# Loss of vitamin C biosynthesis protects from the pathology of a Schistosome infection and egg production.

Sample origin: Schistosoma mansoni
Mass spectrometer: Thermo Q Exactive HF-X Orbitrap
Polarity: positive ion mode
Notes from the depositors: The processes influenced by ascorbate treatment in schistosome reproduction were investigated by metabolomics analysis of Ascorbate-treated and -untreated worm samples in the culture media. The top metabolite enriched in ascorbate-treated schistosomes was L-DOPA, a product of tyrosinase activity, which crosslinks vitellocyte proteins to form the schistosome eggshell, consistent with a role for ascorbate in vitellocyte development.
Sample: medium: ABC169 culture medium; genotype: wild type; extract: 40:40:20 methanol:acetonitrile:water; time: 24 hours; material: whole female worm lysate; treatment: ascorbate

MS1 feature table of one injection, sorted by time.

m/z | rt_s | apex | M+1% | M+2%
543.112 | 340 | 5.4e5 | - | -
298.153 | 342 | 2.6e6 | 14 | -
240.114 | 342 | 1.7e6 | - | -
225.393 | 342 | 1.1e6 | - | -
152.037 | 342 | 9.9e5 | - | -
237.090 | 342 | 8.2e5 | - | -
97.076 | 342 | 5.6e5 | - | -
241.032 | 342 | 4.2e5 | - | -
953.399 | 343 | 2.4e6 | 44 | -
240.082 | 343 | 2.2e6 | - | -
221.095 | 343 | 2.1e6 | - | -
238.134 | 343 | 1.9e6 | - | -
279.059 | 343 | 1.4e6 | - | -
503.199 | 343 | 1.2e6 | - | -
238.092 | 343 | 8.0e5 | - | -
195.079 | 343 | 7.0e5 | - | -
99.092 | 343 | 5.7e5 | - | -
119.301 | 343 | 4.4e5 | - | -
113.107 | 343 | 3.9e5 | - | -
192.056 | 343 | 3.0e5 | - | -
975.382 | 344 | 2.0e6 | 46 | 26
501.181 | 344 | 1.1e6 | - | -
130.050 | 344 | 1.0e6 | - | -
119.299 | 344 | 8.0e5 | - | -
482.226 | 344 | 4.9e5 | - | -
149.023 | 344 | 3.5e5 | - | -
450.192 | 345 | 1.7e6 | - | -
443.194 | 345 | 1.1e6 | - | -
753.259 | 345 | 1.1e6 | - | -
244.129 | 345 | 8.1e5 | - | -
227.113 | 345 | 7.0e5 | - | -
482.190 | 347 | 2.1e6 | - | -
261.144 | 347 | 9.7e5 | - | -
212.103 | 347 | 5.6e5 | - | -
146.060 | 347 | 4.3e5 | - | -
124.087 | 348 | 5.8e5 | - | -
360.178 | 348 | 5.5e5 | - | -
272.125 | 348 | 4.0e5 | - | -
186.123 | 348 | 2.0e5 | - | -
247.128 | 349 | 3.9e5 | - | -
148.096 | 349 | 2.6e5 | - | -
198.088 | 349 | 2.5e5 | - | -
788.613 | 349 | 2.4e5 | - | -
782.567 | 350 | 9.3e5 | - | -
213.123 | 350 | 8.3e5 | - | -
104.107 | 350 | 3.1e5 | - | -
144.080 | 350 | 2.4e5 | - | -
537.140 | 350 | 2.1e5 | - | -
835.602 | 350 | 2.1e5 | - | -
204.086 | 351 | 6.6e5 | - | -
243.108 | 351 | 6.4e5 | - | -
84.044 | 351 | 5.5e5 | - | -
811.601 | 351 | 4.8e5 | - | -
170.092 | 351 | 3.7e5 | - | -
186.076 | 351 | 3.2e5 | - | -
222.096 | 351 | 2.9e5 | - | -
458.307 | 351 | 2.6e5 | - | -
76.039 | 351 | 1.8e5 | - | -
95.060 | 352 | 1.3e6 | - | -
239.099 | 352 | 1.2e6 | - | -
146.117 | 352 | 8.7e5 | - | -
120.065 | 352 | 2.2e5 | - | -
244.079 | 352 | 1.9e5 | - | -
162.149 | 352 | 1.8e5 | - | -
104.070 | 353 | 2.3e6 | - | -
122.081 | 353 | 2.0e6 | - | -
171.112 | 353 | 1.2e6 | - | -
808.583 | 353 | 5.9e5 | 44 | -
267.119 | 353 | 5.8e5 | - | -
119.083 | 353 | 4.6e5 | - | -
174.038 | 353 | 4.0e5 | - | -
761.587 | 353 | 3.8e5 | - | -
281.064 | 353 | 3.2e5 | - | -
102.091 | 353 | 3.1e5 | - | -
223.063 | 353 | 2.7e5 | - | -
153.053 | 353 | 2.5e5 | - | -
234.107 | 353 | 1.7e5 | - | -
362.084 | 355 | 4.9e5 | - | -
187.126 | 355 | 2.0e5 | - | -
120.092 | 355 | 1.6e5 | - | -
200.236 | 355 | 1.6e5 | - | -
758.567 | 355 | 1.6e5 | - | -
117.067 | 356 | 1.2e6 | - | -
130.086 | 356 | 8.3e5 | - | -
810.598 | 356 | 7.8e5 | - | -
190.012 | 356 | 7.6e5 | - | -
322.186 | 356 | 5.4e5 | - | -
713.064 | 356 | 4.6e5 | - | -
137.045 | 356 | 2.8e5 | - | -
543.148 | 356 | 1.5e5 | - | -
546.398 | 356 | 1.5e5 | - | -
214.090 | 357 | 1.4e6 | - | -
234.076 | 357 | 1.0e6 | - | -
212.099 | 357 | 9.9e5 | - | -
212.101 | 357 | 7.5e5 | - | -
711.069 | 357 | 4.5e5 | - | -
778.515 | 357 | 3.0e5 | - | -
717.059 | 357 | 2.2e5 | - | -
559.122 | 357 | 2.2e5 | - | -
251.054 | 357 | 2.1e5 | - | -
315.016 | 357 | 2.1e5 | - | -
184.072 | 357 | 1.5e5 | - | -
371.100 | 358 | 6.1e5 | - | -
166.053 | 358 | 2.5e5 | - | -
138.054 | 358 | 2.3e5 | - | -
80.948 | 358 | 2.3e5 | - | -
248.058 | 358 | 2.2e5 | - | -
213.094 | 358 | 2.0e5 | - | -
446.119 | 358 | 1.5e5 | - | -
327.157 | 359 | 2.6e6 | 15 | -
836.613 | 359 | 3.2e5 | - | -
212.153 | 359 | 3.1e5 | - | -
111.055 | 359 | 2.7e5 | - | -
79.989 | 359 | 1.7e5 | - | -
71.068 | 360 | 2.0e6 | - | -
115.742 | 360 | 1.4e6 | - | -
116.400 | 360 | 1.3e6 | - | -
806.567 | 360 | 3.6e5 | - | -
96.922 | 360 | 2.7e5 | - | -
294.180 | 360 | 2.3e5 | - | -
752.366 | 360 | 2.2e5 | - | -
202.180 | 360 | 1.8e5 | - | -
199.180 | 360 | 1.6e5 | - | -
250.050 | 361 | 2.6e6 | - | -
715.061 | 361 | 3.8e5 | - | -
300.472 | 361 | 3.0e5 | - | -
89.506 | 361 | 2.1e5 | - | -
214.098 | 361 | 1.8e5 | - | -
231.133 | 362 | 1.8e6 | - | -
194.047 | 362 | 4.4e5 | - | -
84.081 | 362 | 4.3e5 | - | -
112.896 | 362 | 2.5e5 | - | -
86.060 | 362 | 2.4e5 | - | -
241.110 | 362 | 2.2e5 | - | -
99.055 | 364 | 4.4e5 | - | -
247.166 | 364 | 4.1e5 | - | -
353.115 | 365 | 2.5e6 | 14 | -
129.102 | 365 | 6.6e5 | - | -
375.098 | 366 | 3.8e5 | - | -
309.126 | 367 | 8.5e5 | - | -
160.042 | 367 | 1.8e5 | - | -
98.060 | 368 | 4.8e5 | - | -
225.390 | 370 | 5.9e5 | - | -
119.083 | 370 | 3.1e5 | - | -
116.061 | 372 | 1.9e6 | - | -
116.117 | 372 | 1.1e6 | - | -
115.727 | 372 | 5.5e5 | - | -
239.097 | 372 | 5.2e5 | - | -
116.415 | 372 | 4.8e5 | - | -
280.091 | 372 | 3.2e5 | - | -
165.051 | 372 | 3.1e5 | - | -
117.076 | 373 | 1.7e6 | - | -
288.202 | 373 | 1.6e6 | - | -
322.053 | 373 | 1.4e6 | - | -
98.096 | 373 | 4.9e5 | - | -
165.054 | 373 | 3.8e5 | - | -
166.107 | 373 | 3.6e5 | - | -
778.515 | 373 | 2.7e5 | - | -
152.056 | 374 | 1.8e6 | - | -
284.098 | 374 | 1.5e6 | - | -
80.049 | 374 | 9.9e5 | - | -
160.034 | 374 | 8.5e5 | - | -
114.091 | 374 | 8.4e5 | - | -
384.143 | 374 | 3.3e5 | - | -
306.080 | 375 | 9.0e5 | - | -
299.157 | 375 | 4.1e5 | - | -
157.097 | 376 | 2.0e6 | - | -
356.164 | 376 | 7.3e5 | - | -
115.728 | 376 | 5.9e5 | - | -
300.472 | 376 | 4.1e5 | - | -
289.205 | 376 | 3.9e5 | - | -
368.165 | 377 | 1.1e6 | - | -
463.145 | 377 | 2.9e5 | - | -
283.069 | 378 | 1.9e6 | - | -
225.392 | 378 | 1.0e6 | - | -
268.103 | 378 | 5.0e5 | - | -
116.401 | 379 | 8.1e5 | - | -
114.055 | 379 | 7.7e5 | - | -
429.087 | 379 | 5.6e5 | - | -
194.117 | 379 | 5.1e5 | - | -
162.075 | 379 | 2.8e5 | - | -
204.086 | 379 | 2.5e5 | - | -
279.058 | 381 | 1.2e6 | - | -
77.872 | 381 | 2.2e5 | - | -
239.113 | 382 | 2.6e6 | - | -
239.038 | 382 | 1.3e6 | - | -
521.167 | 382 | 9.1e5 | - | -
120.081 | 383 | 4.9e5 | - | -
225.394 | 383 | 4.3e5 | - | -
228.101 | 383 | 3.1e5 | - | -
239.174 | 384 | 1.2e6 | - | -
241.154 | 384 | 1.2e6 | - | -
239.117 | 384 | 5.3e5 | - | -
454.301 | 384 | 4.5e5 | - | -
229.154 | 384 | 3.3e5 | - | -
133.031 | 384 | 2.1e5 | - | -
282.119 | 385 | 1.1e6 | - | -
128.070 | 385 | 7.0e5 | - | -
543.148 | 385 | 4.0e5 | - | -
84.081 | 385 | 3.2e5 | - | -
144.065 | 385 | 2.9e5 | - | -
737.283 | 386 | 1.0e6 | - | -
260.196 | 386 | 8.8e5 | - | -
302.113 | 386 | 6.0e5 | - | -
199.180 | 386 | 3.8e5 | - | -
775.235 | 386 | 3.7e5 | - | -
498.293 | 386 | 3.3e5 | - | -
187.126 | 386 | 1.6e5 | - | -
178.122 | 387 | 2.3e6 | - | -
515.159 | 387 | 1.5e6 | 25 | -
102.127 | 387 | 1.0e6 | - | -
262.091 | 387 | 9.4e5 | - | -
759.265 | 387 | 8.5e5 | - | -
123.117 | 387 | 3.7e5 | - | -
360.179 | 387 | 3.5e5 | - | -
420.178 | 387 | 3.3e5 | - | -
450.192 | 387 | 2.7e5 | - | -
142.159 | 387 | 2.7e5 | - | -
522.171 | 387 | 2.4e5 | - | -
803.227 | 387 | 1.7e5 | - | -
521.154 | 387 | 1.7e5 | - | -
113.107 | 389 | 8.2e5 | - | -
119.120 | 389 | 5.7e5 | - | -
559.123 | 389 | 4.8e5 | - | -
537.141 | 389 | 4.2e5 | - | -
797.220 | 389 | 3.7e5 | - | -
356.220 | 389 | 3.6e5 | - | -
259.113 | 389 | 3.5e5 | - | -
472.174 | 389 | 2.8e5 | - | -
295.102 | 389 | 1.2e5 | - | -
200.164 | 390 | 2.4e6 | 11 | -
299.042 | 390 | 1.3e6 | - | -
162.129 | 390 | 7.0e5 | - | -
115.123 | 390 | 6.6e5 | - | -
263.083 | 390 | 4.3e5 | - | -
306.158 | 390 | 3.5e5 | - | -
242.104 | 390 | 3.5e5 | - | -
575.096 | 390 | 2.3e5 | - | -
138.055 | 390 | 1.6e5 | - | -
221.084 | 390 | 1.1e5 | - | -
294.180 | 391 | 5.2e5 | - | -
116.107 | 391 | 3.0e5 | - | -
148.096 | 391 | 1.1e5 | - | -
322.187 | 392 | 5.3e5 | - | -
140.001 | 392 | 3.9e5 | - | -
118.131 | 392 | 2.4e5 | - | -
318.078 | 392 | 2.3e5 | - | -
289.205 | 392 | 1.8e5 | - | -
89.071 | 392 | 9.2e4 | - | -
250.050 | 393 | 1.7e6 | - | -
178.143 | 393 | 1.2e6 | - | -
188.074 | 393 | 6.1e5 | - | -
170.063 | 393 | 2.9e5 | - | -
130.122 | 393 | 1.4e5 | - | -
203.139 | 393 | 1.3e5 | - | -
170.128 | 394 | 1.1e6 | - | -
309.137 | 394 | 6.4e5 | - | -
111.091 | 394 | 3.1e5 | - | -
302.100 | 394 | 2.0e5 | - | -
124.024 | 394 | 1.7e5 | - | -
158.012 | 394 | 1.2e5 | - | -
203.052 | 394 | 1.1e5 | - | -
123.084 | 394 | 5.9e4 | - | -
204.995 | 395 | 8.4e5 | - | -
97.076 | 395 | 6.2e5 | - | -
162.115 | 395 | 5.0e5 | - | -
120.966 | 395 | 2.2e5 | - | -
162.074 | 395 | 2.0e5 | - | -
252.170 | 395 | 1.6e5 | - | -
310.175 | 395 | 1.5e5 | - | -
206.027 | 395 | 1.3e5 | - | -
78.956 | 395 | 1.2e5 | - | -
152.047 | 395 | 1.0e5 | - | -
252.049 | 395 | 9.7e4 | - | -
127.123 | 395 | 8.0e4 | - | -
123.040 | 395 | 6.9e4 | - | -
184.045 | 395 | 6.4e4 | - | -
222.054 | 397 | 6.9e5 | 11 | -
166.051 | 397 | 5.2e5 | - | -
199.039 | 397 | 3.7e5 | - | -
206.991 | 397 | 3.6e5 | - | -
208.990 | 397 | 2.7e5 | - | -
263.060 | 397 | 1.5e5 | - | -
102.034 | 397 | 1.4e5 | - | -
144.101 | 397 | 1.4e5 | - | -
346.331 | 397 | 1.1e5 | - | -
164.066 | 397 | 9.3e4 | - | -
262.981 | 397 | 9.3e4 | - | -
128.107 | 397 | 8.8e4 | - | -
208.074 | 397 | 8.1e4 | - | -
247.003 | 397 | 7.7e4 | - | -
224.127 | 397 | 7.7e4 | - | -
112.112 | 397 | 6.3e4 | - | -
128.953 | 397 | 5.9e4 | - | -
112.978 | 397 | 5.2e4 | - | -
167.048 | 398 | 7.9e5 | - | -
206.077 | 398 | 6.6e5 | - | -
183.061 | 398 | 3.8e5 | 14 | -
105.042 | 398 | 3.6e5 | - | -
154.005 | 398 | 2.8e5 | - | -
102.091 | 398 | 2.5e5 | - | -
222.004 | 398 | 2.3e5 | - | -
305.097 | 398 | 1.5e5 | - | -
200.996 | 398 | 1.3e5 | - | -
103.039 | 398 | 9.8e4 | - | -
195.031 | 398 | 9.5e4 | - | -
144.927 | 398 | 8.1e4 | - | -
123.091 | 398 | 7.6e4 | - | -
302.031 | 398 | 7.2e4 | - | -
473.238 | 398 | 7.0e4 | - | -
384.112 | 398 | 5.0e4 | - | -
140.002 | 399 | 6.1e5 | - | -
163.109 | 399 | 9.9e4 | - | -
279.038 | 399 | 6.8e4 | - | -
147.044 | 400 | 6.8e5 | - | -
94.045 | 400 | 2.3e5 | - | -
242.018 | 400 | 1.5e5 | - | -
200.023 | 400 | 1.2e5 | - | -
162.099 | 400 | 9.6e4 | - | -
162.124 | 400 | 7.2e4 | - | -
136.105 | 400 | 5.7e4 | - | -
128.082 | 400 | 5.6e4 | - | -
91.054 | 401 | 2.4e6 | 6 | -
226.044 | 401 | 3.3e5 | - | -
162.116 | 401 | 2.8e5 | - | -
173.092 | 401 | 2.0e5 | - | -
127.086 | 401 | 1.4e5 | - | -
419.314 | 401 | 1.2e5 | - | -
146.018 | 401 | 1.0e5 | - | -
138.027 | 401 | 6.6e4 | - | -
834.597 | 401 | 6.3e4 | - | -
109.065 | 401 | 5.6e4 | - | -
119.049 | 402 | 2.1e6 | 6 | -
79.990 | 402 | 5.0e5 | - | -
118.065 | 402 | 4.4e5 | - | -
166.052 | 402 | 3.5e5 | - | -
106.086 | 402 | 2.4e5 | - | -
160.133 | 402 | 1.8e5 | - | -
186.123 | 402 | 1.7e5 | - | -
280.048 | 402 | 1.2e5 | - | -
107.049 | 402 | 1.0e5 | - | -
241.049 | 402 | 9.5e4 | - | -
663.256 | 402 | 8.7e4 | - | -
208.075 | 402 | 7.1e4 | - | -
279.093 | 402 | 6.7e4 | - | -
95.049 | 403 | 7.3e5 | - | -
140.003 | 403 | 1.9e5 | - | -
113.071 | 403 | 1.2e5 | - | -
137.059 | 403 | 1.2e5 | - | -
121.039 | 403 | 1.0e5 | - | -
148.047 | 403 | 7.0e4 | - | -
169.133 | 403 | 6.3e4 | - | -
274.186 | 405 | 4.9e5 | - | -
246.205 | 405 | 1.3e5 | - | -
257.124 | 405 | 1.3e5 | - | -
262.201 | 405 | 1.1e5 | - | -
93.045 | 405 | 9.8e4 | - | -
223.107 | 405 | 8.6e4 | - | -
106.065 | 405 | 7.1e4 | - | -
172.115 | 405 | 5.2e4 | - | -
156.042 | 406 | 2.1e6 | - | -
111.091 | 406 | 1.2e6 | - | -
261.087 | 406 | 1.2e6 | - | -
87.092 | 406 | 8.4e5 | - | -
104.087 | 406 | 6.3e5 | - | -
119.083 | 406 | 5.3e5 | - | -
96.044 | 406 | 5.0e5 | - | -
227.113 | 406 | 4.7e5 | - | -
199.001 | 406 | 4.4e5 | - | -
283.069 | 406 | 3.0e5 | - | -
112.895 | 406 | 2.6e5 | - | -
299.043 | 406 | 2.5e5 | - | -
82.945 | 406 | 2.3e5 | - | -
138.055 | 406 | 2.3e5 | - | -
125.071 | 406 | 2.0e5 | - | -
121.065 | 406 | 2.0e5 | - | -
202.180 | 406 | 1.8e5 | - | -
316.210 | 406 | 1.8e5 | - | -
186.995 | 406 | 1.7e5 | - | -
99.091 | 406 | 1.6e5 | - | -
98.919 | 406 | 1.3e5 | - | -
195.122 | 406 | 1.0e5 | - | -
85.076 | 406 | 8.9e4 | - | -
114.073 | 406 | 8.7e4 | - | -
220.117 | 406 | 8.1e4 | - | -
141.066 | 406 | 7.3e4 | - | -
89.079 | 406 | 5.9e4 | - | -
80.948 | 407 | 4.4e5 | - | -
96.922 | 407 | 4.0e5 | - | -
244.093 | 407 | 1.5e5 | - | -
133.105 | 407 | 1.1e5 | - | -
149.024 | 407 | 9.3e4 | - | -
125.107 | 407 | 7.7e4 | - | -
153.102 | 407 | 5.4e4 | - | -
212.100 | 407 | 4.7e4 | - | -
244.128 | 408 | 4.8e5 | - | -
102.091 | 408 | 3.1e5 | - | -
345.223 | 408 | 1.1e5 | - | -
116.080 | 408 | 9.0e4 | - | -
137.046 | 408 | 7.5e4 | - | -
